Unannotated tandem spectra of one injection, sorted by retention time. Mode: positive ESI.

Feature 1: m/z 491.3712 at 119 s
435.1708,10000
491.3671,9648
229.0013,3425
183.0425,1387
165.0308,809
379.1109,785
211.1291,775
147.0222,415
433.1519,393
117.0082,294
239.1676,243
473.3853,207
303.2318,203
275.2000,201

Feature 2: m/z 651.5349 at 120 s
651.5319,10000
595.2733,1975
59.0615,869
219.1758,635
163.1102,466
184.0704,303
591.1544,181
539.1992,173
527.0923,171
143.1505,134
184.0818,101
143.1457,89
591.2951,60

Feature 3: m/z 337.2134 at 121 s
59.0624,10000
337.2127,5117
279.0928,475
319.1966,346
201.0421,314
216.9504,302
319.2880,220

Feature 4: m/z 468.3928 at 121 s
468.3931,10000
283.1735,4395
415.3596,3481
433.3700,3040
451.3629,2301
405.3667,2169
327.2863,2142
450.3057,1532
133.0850,1089
89.0623,689
451.3882,518
415.3014,453
405.3445,447
450.3588,442
404.3751,419
389.3582,411
301.1755,362
119.0821,349
391.3701,330
195.1229,310
177.1049,288
407.2516,252
121.0990,229
397.3557,221
321.2744,199
59.0626,192
235.1910,170
177.1165,166

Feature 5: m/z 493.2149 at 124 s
433.1559,10000
377.0919,3599
335.1775,2620
321.0305,1614
279.1139,1235
223.0516,941
271.2054,914
215.1416,641
493.2171,442
213.1631,240
243.1729,208

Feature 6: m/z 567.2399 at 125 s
567.2422,10000
59.0626,1213
532.4463,686
549.4503,602
509.3822,416
507.3004,371
507.3399,316
526.2224,272
531.4399,91
251.1948,84
319.1918,71
550.4411,62
503.4476,59
447.2777,56
377.3346,51

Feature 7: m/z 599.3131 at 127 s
599.3119,10000
531.2748,6797
119.0857,1292
69.0460,880
219.1735,871
397.2045,649
263.1221,498
133.0627,428
411.1795,392
470.2278,289
307.1165,247
581.4592,213
111.0913,195
526.2967,193
237.1591,166

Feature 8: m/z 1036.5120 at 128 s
531.2750,10000
548.3018,4304
1036.5137,3372
397.2007,759
411.1842,442
119.0843,369
263.1300,235
307.1179,220

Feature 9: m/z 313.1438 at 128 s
149.0215,10000
91.0539,8276
313.1453,4727
205.0824,3359
295.1934,1022
239.0680,866
296.1874,510
296.2260,464
133.0571,388
253.1601,386
59.0631,328
253.2399,257

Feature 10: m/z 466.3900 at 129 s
431.3508,10000
403.3560,8818
449.3622,8628
466.3926,7354
413.3399,6509
279.2313,2478
389.3438,1465
385.3406,1220
395.3257,698
448.3241,573
343.2596,492
315.2348,480
297.2637,466
319.2659,443
291.2307,423
301.2717,411
239.1560,406
81.0743,386
163.1482,383
265.2126,367
301.2206,352
305.2512,349
367.3400,346
406.2017,341
315.2685,340
121.0955,317
307.2543,316
147.1126,309

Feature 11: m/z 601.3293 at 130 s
601.3257,10000
71.0607,1169
345.2107,474
533.2798,160
416.2464,134
583.5226,134
531.2689,112
533.2541,104
323.2681,87
583.3232,67
548.4591,65
133.0660,64
69.0469,58

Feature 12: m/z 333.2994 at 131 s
316.1520,10000
284.2356,9478
151.0948,9380
316.2498,8336
89.0569,4674
292.2280,3206
287.2309,3177
251.1335,2971
139.1154,2210
150.0622,1914
186.1240,1705
67.0579,1535
140.1118,1479
333.2975,1141
149.0521,763

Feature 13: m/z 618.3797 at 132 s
618.3807,10000
88.1119,4655
531.2817,424
558.4483,364
340.2505,137

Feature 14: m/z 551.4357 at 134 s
551.4287,10000
295.1953,7397
534.2877,5034
184.0721,917
119.0852,869
120.0888,529
533.4584,468
506.3578,395
507.3638,238
185.0758,218
400.2135,213
238.1666,205
237.1635,200
399.2085,187
521.2744,172
133.0650,168

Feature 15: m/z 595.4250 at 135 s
577.4833,10000
559.4736,5486
560.4771,2236
391.3599,1359
405.3740,1200
435.3498,1174
279.2308,806
578.4873,722
541.4635,642
463.3824,411
429.3714,358
375.3662,350
185.1183,324
447.3751,324
542.4708,321
523.4509,319
535.3057,319
403.3558,298
477.3972,265
316.2016,264
525.3748,264
317.1099,230
277.2167,227
421.3697,221
263.2366,209
535.1923,207

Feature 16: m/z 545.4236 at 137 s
487.2817,10000
104.1069,906
543.6652,582
146.9824,455
341.3031,406
485.2351,353

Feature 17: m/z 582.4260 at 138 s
524.3718,10000
582.4268,1302
184.0726,1074
506.3610,807
104.1067,234

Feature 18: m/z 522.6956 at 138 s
184.0705,10000
504.3422,3999
505.4311,2314
504.4055,2147
104.1066,1958
506.3570,1545
468.3816,1485
487.3982,1263
504.4276,1028
86.0940,955
124.9979,767
504.3780,752
445.2795,724
377.2921,667
469.4073,496
444.3990,482
59.0605,264
59.0667,264

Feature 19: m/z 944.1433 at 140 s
944.1500,10000
546.3530,7188
816.0291,3149
840.5480,1643
487.2767,1603
524.3937,1382
816.5305,1224
547.3461,1069
104.1053,948
901.4561,549
923.5410,445
901.4760,439
824.5687,420
815.9625,418
487.3016,363
884.5535,326
813.3903,313
801.4229,311
786.5092,308
546.3926,257
487.3104,242
840.4714,212
840.5818,212
816.5045,209
530.3780,204
760.3892,202
162.9475,187
547.3687,171

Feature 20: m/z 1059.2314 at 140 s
1059.2261,10000
1047.7355,2299
1048.7456,2201
524.3735,884
546.3505,418
525.3765,306
1049.7505,300
547.3573,193
538.3901,140
797.5453,118
184.0721,92
1055.8467,62
967.6044,59
488.2820,58
507.3666,56
968.6091,55
506.3708,53

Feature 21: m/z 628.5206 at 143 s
546.3526,10000
415.2534,8539
487.2808,3692
465.2358,2532
611.4753,2166
133.0851,1821
568.3361,1141
177.1114,1087
89.0598,735
104.1068,476
371.2265,388
221.1389,364
295.2256,242
327.2010,241
265.1645,222
593.4785,214

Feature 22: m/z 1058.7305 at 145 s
1058.7257,10000
546.3525,3921
1047.7467,1004
547.3451,704
524.3640,656
487.2877,519
617.4705,444
562.3392,401
547.3595,363
618.4702,351
524.3875,334
1048.7532,274
104.1096,273
482.3253,186
548.3611,176
493.3167,167
550.3827,154
530.3760,152
1040.6364,121
998.6699,119
618.5008,117
917.5416,114
562.3054,111
526.4110,108
525.3947,108
716.4562,101
1055.3513,92
1014.7489,90

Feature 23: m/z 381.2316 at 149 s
321.2115,10000
381.2356,1243
340.1872,278
322.2122,205

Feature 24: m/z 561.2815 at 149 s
561.2861,10000
59.0629,796
543.4789,504
543.4133,453
501.2990,387
520.2830,345
282.2422,327
503.3985,291
479.1857,236
526.3887,198
525.3853,198
441.1660,182
281.1674,181
305.2459,151
321.2332,116
283.2314,109
105.1086,66

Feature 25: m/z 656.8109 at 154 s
640.3142,10000
639.3130,9409
637.3032,7935
583.2488,4155
584.2509,3345
581.2424,2808
656.8102,2228
638.3101,1547
582.2460,1372
654.3268,1183
527.1849,1082
525.1791,850
528.1860,493
526.1832,443
337.0202,294
648.2913,278
393.0811,245
395.0950,207

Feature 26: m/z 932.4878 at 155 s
637.3065,10000
654.3333,4109
581.2454,1423
932.4874,1052

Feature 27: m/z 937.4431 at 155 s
659.2881,10000
937.4436,8452
301.1405,3857
637.3090,519
638.3102,374
584.3878,238

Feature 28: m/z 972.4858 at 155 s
637.3058,10000
654.3339,3403
638.3102,2166
972.4858,2018
581.2421,1736
655.3357,709
525.1757,323
582.2488,219

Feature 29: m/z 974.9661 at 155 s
637.3066,10000
659.2895,7212
974.9633,5205
638.3069,2627
654.3347,2179
581.2415,1571
660.2940,1169
655.3378,436
639.3165,414
640.3175,335
966.4482,330
966.9520,263

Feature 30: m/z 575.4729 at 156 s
575.4664,10000
557.4575,4380
280.1604,1519
279.1555,1357
461.3588,1154
149.0222,1095
403.3591,725
539.4401,720
521.4356,681
205.0851,662
531.2740,479
417.3766,449
389.3473,439
206.0875,434
277.2153,381
425.3362,323
461.3830,307
515.3565,297
449.3442,287
150.0275,256
539.4681,234
319.2637,226
387.3220,213
475.3807,213
459.3475,200
423.3387,186
119.0841,184
415.3673,166

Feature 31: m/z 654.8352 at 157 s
638.3094,10000
637.3061,5439
581.2435,3308
582.2471,3152
525.1810,1121
526.1849,952
393.0861,407
337.0239,403
469.1190,232

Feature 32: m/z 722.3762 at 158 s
722.3803,10000
662.2986,1340
86.0731,1311
662.2773,569
662.4631,514
220.1792,418
705.4303,341
705.4753,341
219.1752,296
661.2880,275
660.2612,275
86.0966,245
184.0716,242
660.3120,220
179.1057,191
637.3143,180
661.3115,165
369.2871,164
637.3344,162
133.0850,99
149.0950,78
705.3703,57

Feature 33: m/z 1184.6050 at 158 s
531.2747,10000
1184.6060,4641
548.2993,1144
637.3060,897
397.2010,515
654.3351,337
411.1804,310
119.0849,260

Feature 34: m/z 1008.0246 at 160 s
637.3074,10000
724.4117,6797
725.4180,5757
638.3047,4136
654.3262,2959
371.3043,1366
1008.0110,1210
370.3015,1168
369.3022,1064
655.3263,1030
659.2957,960
655.3448,939
581.2587,927
525.1746,808
948.5239,674
948.5646,652
726.4389,627
372.3016,531
660.3067,490
639.3002,428
582.2349,425
991.6488,400
639.3344,374
88.1107,351
726.3786,342
581.2160,306
948.6211,261
947.5160,261

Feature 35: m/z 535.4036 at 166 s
535.4016,10000
526.8807,1459
527.3896,1124
526.8997,885
475.3214,699
517.4219,697
517.3635,498
177.1133,457
133.0870,445
146.0986,352
518.4331,332
59.0644,314
475.3021,254
475.2801,245
440.1243,245
120.0922,224
89.0604,216
533.6947,202
221.1394,195
475.2188,191
239.1361,181
199.1253,165
319.2003,156
319.2079,156
296.1911,151
517.4598,133
503.3311,131
481.3908,128

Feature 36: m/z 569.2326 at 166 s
569.2344,10000
534.4596,608
498.4532,142
251.2039,112
567.4108,101
509.2365,96
59.0623,80
301.1402,74
273.1762,70
551.4457,67
516.4810,64
468.2310,61

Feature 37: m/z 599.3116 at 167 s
599.3184,10000
531.2772,6921
69.0461,1502
119.0844,1238
397.2023,1012
581.4548,781
263.1244,688
546.4863,473
563.5059,461
411.1734,438
107.0701,436
59.0630,411
581.4890,410
539.3669,339
581.5104,332
307.1148,303
320.3178,290
133.0643,271
564.4277,269
539.3007,263
301.1429,253
539.2687,251
528.4805,248

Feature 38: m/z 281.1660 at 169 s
151.0277,10000
150.0256,7842
149.0224,6260
281.1663,2759
207.0900,1810
206.0865,905
123.0344,489
121.0285,440
122.0324,389
205.0815,347
245.2312,281
263.2388,281

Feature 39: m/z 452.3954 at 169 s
452.3974,10000
435.3753,6143
239.1502,5322
417.3304,2037
133.0847,1830
434.3764,1633
89.0607,1241
285.2583,674
392.3412,527
435.2748,416
417.3585,407
417.3779,407
435.3331,277
417.3693,272
177.1132,266
149.0290,244
59.0645,230
88.1115,187
435.2984,139
399.3319,133
393.2852,132
392.0966,132

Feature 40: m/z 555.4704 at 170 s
555.4745,10000
59.0613,1481
539.2546,744
421.1879,371
538.4238,258
372.1064,215
539.2324,194
435.3279,174
328.2142,151
159.0900,140
451.2089,118
420.2259,114
327.2114,101

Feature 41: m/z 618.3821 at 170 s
88.1121,10000
531.2741,2028
337.2344,1990
339.2484,1672
340.2556,1421
338.2477,1108
382.1811,774
184.0718,570
583.4127,515
119.0838,512
397.2090,510
601.4941,471
219.1665,410
88.0743,380

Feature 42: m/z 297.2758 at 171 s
150.0260,10000
149.0223,8530
280.1628,3267
206.0898,2332
205.0859,724
121.0287,399
210.1653,230

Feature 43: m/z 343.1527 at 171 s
302.1469,10000
163.0723,1910
326.3178,1859
301.1445,1520
327.0742,1096
326.1832,851
325.2204,486
293.2481,461
326.2960,365
282.9690,340
105.0350,311
343.1518,249
127.0880,228
273.1895,223
256.1651,216
98.9824,201

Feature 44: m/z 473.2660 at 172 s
473.2677,10000
59.0618,1696
430.3057,391
88.1109,348
301.1332,300
456.3939,201
413.3349,192
295.2054,162
89.1109,148
127.1118,106
456.3773,67
413.2718,64

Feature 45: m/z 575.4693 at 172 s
575.4655,10000
433.1560,3257
557.4556,3052
279.1595,2142
280.1594,1982
149.0229,1837
205.0827,944
447.3494,872
539.4564,823
377.0852,775
150.0254,633
461.3649,531
475.3735,449
335.1875,414
206.0896,411
291.2296,380
515.3339,337
433.3323,326
321.0413,266
403.3616,265
389.3359,260
297.1894,256
557.4918,245
521.4419,188
296.1851,170
531.2761,152
521.4732,151
507.2236,148

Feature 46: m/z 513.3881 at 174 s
504.8687,10000
327.1994,4469
505.3687,3605
328.2046,3439
496.3901,3353
478.3874,2934
495.3940,2840
178.1130,2184
89.0592,2130
133.0852,2114
177.1124,2047
453.1995,1950
59.0660,1710
505.3915,1545
460.4128,1474
221.1410,1411
453.1743,1393
496.4198,1167
392.7555,1102
496.3380,1093
453.3293,1045
134.0865,966
464.3772,846
504.8919,846
327.2150,829
363.7937,749
496.3568,729
309.1812,690

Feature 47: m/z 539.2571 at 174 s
539.2557,10000
159.0803,2448
483.1904,1225
522.4214,648
231.0774,610
175.0150,570
107.0475,385
131.0832,339
504.4117,241
253.1183,221
261.1106,187
141.0670,152
131.0463,137
144.0550,135
287.1405,121
145.0630,85
481.2611,79
133.0639,70
129.0693,69
117.0697,64
537.5388,56
389.1589,56
521.4273,55
479.2673,53
59.0615,50

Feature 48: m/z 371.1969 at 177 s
59.0620,10000
371.1983,6850
326.3333,6645
129.0495,3005
88.1099,2337
88.1175,1327
354.3494,1143
354.3657,1143
111.0407,1024
268.9823,797
325.3298,767
353.2984,685
353.3104,685
285.1530,615
266.9947,596
259.1877,586
55.0618,406
85.0980,336
83.0494,332
145.1003,293
111.0507,256
322.2905,218

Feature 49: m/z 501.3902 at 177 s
501.3915,10000
59.0637,958
369.3465,616
321.2006,460
338.3346,354
123.1137,142
381.2471,125
132.1396,74
81.0689,58

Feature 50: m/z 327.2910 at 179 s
327.2914,10000
251.0543,9737
98.9843,9497
310.3118,6599
251.0000,6510
152.0618,5997
153.0687,5875
228.0911,5071
309.2414,4779
215.0235,4353
310.2978,3942
286.1810,3246
77.0416,2747
184.1063,2603
174.9872,2538
84.0799,2199
292.2617,2186
151.0479,1965
233.0371,1952
229.0955,1936
168.0559,1865
310.1706,1689
165.1369,1644
97.0981,1576
128.9509,1452
57.0731,1449
227.0788,1445
215.0302,1406

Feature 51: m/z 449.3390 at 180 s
449.3455,10000
59.0621,3208
431.3911,770
431.3248,431
403.3362,298
389.3435,234
432.3459,185
89.0565,112

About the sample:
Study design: Macrophages from wild type and RAGE knockout mice were left untreated or exposed to BSA control, palmitate plus oleate, or conditioned media from adipocytes treated with BSA or palmitate plus oleate. The study examines how fatty acids and genotype affect macrophage lipid levels, with 4 replicates per group.
Run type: pooled QC
Method: QTOF positive mode
Study: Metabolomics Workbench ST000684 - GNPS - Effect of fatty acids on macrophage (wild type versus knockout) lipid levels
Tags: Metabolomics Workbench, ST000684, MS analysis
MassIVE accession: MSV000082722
